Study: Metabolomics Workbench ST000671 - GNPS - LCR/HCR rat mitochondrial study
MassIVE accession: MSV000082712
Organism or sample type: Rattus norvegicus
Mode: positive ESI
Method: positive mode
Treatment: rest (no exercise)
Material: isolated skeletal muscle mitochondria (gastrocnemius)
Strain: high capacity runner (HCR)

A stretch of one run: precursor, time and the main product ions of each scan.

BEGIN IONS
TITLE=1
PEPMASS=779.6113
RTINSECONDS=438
294.315 41
295.320 25
307.299 35
308.302 27
387.288 848
388.292 999
392.292 444
393.295 378
510.295 52
511.297 83
637.551 55
638.556 491
761.566 64
END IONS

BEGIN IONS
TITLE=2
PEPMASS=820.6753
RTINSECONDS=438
184.073 999
552.348 25
579.540 31
580.539 70
679.563 190
721.549 35
760.510 42
762.599 952
817.973 26
END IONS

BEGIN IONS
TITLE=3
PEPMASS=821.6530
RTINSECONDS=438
184.072 999
185.074 139
579.529 73
581.539 31
680.568 229
720.541 53
762.596 91
763.602 967
END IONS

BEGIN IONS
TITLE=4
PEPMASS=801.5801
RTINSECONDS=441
124.999 41
164.006 96
184.072 999
185.075 134
219.173 668
414.275 49
489.235 50
638.548 96
659.532 79
660.538 307
678.559 79
741.473 79
742.451 43
742.483 183
758.509 799
784.536 69
END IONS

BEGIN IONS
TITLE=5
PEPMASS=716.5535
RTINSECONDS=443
280.295 8
311.266 10
313.269 43
321.203 15
325.270 54
339.288 258
353.299 27
378.278 146
390.271 8
392.291 42
404.276 8
404.299 18
406.310 18
413.781 19
462.295 20
506.364 19
507.362 10
575.506 42
575.543 132
601.524 8
609.266 25
716.556 999
END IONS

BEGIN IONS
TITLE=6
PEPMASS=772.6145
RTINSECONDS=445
184.071 266
629.564 30
631.564 999
END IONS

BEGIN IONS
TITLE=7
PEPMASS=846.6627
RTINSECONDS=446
184.073 118
661.611 442
705.583 23
788.616 999
END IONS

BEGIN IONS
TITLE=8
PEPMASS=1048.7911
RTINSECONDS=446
313.274 33
429.372 999
641.500 22
658.539 139
658.566 51
810.585 46
840.567 25
1031.762 50
1048.802 905
END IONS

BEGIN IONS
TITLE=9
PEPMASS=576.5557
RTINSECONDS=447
89.060 66
121.063 40
133.086 126
147.079 27
165.089 58
177.112 73
195.121 135
209.115 30
221.139 30
233.190 99
259.204 21
277.216 215
321.244 68
377.325 23
391.341 20
447.255 188
447.340 23
515.359 41
559.382 999
576.554 481
END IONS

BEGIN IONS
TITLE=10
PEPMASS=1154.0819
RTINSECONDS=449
184.079 146
537.383 464
561.475 73
588.523 999
639.503 78
762.583 563
763.557 43
763.589 298
811.588 132
1154.089 458
END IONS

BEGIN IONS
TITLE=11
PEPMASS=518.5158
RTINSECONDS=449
88.114 433
89.061 580
100.116 999
483.363 338
END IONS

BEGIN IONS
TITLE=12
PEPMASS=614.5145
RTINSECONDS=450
100.113 150
133.085 12
281.023 17
295.028 17
357.065 13
358.065 6
451.218 7
473.257 7
532.329 15
563.328 8
579.388 32
597.379 81
597.519 24
614.518 999
END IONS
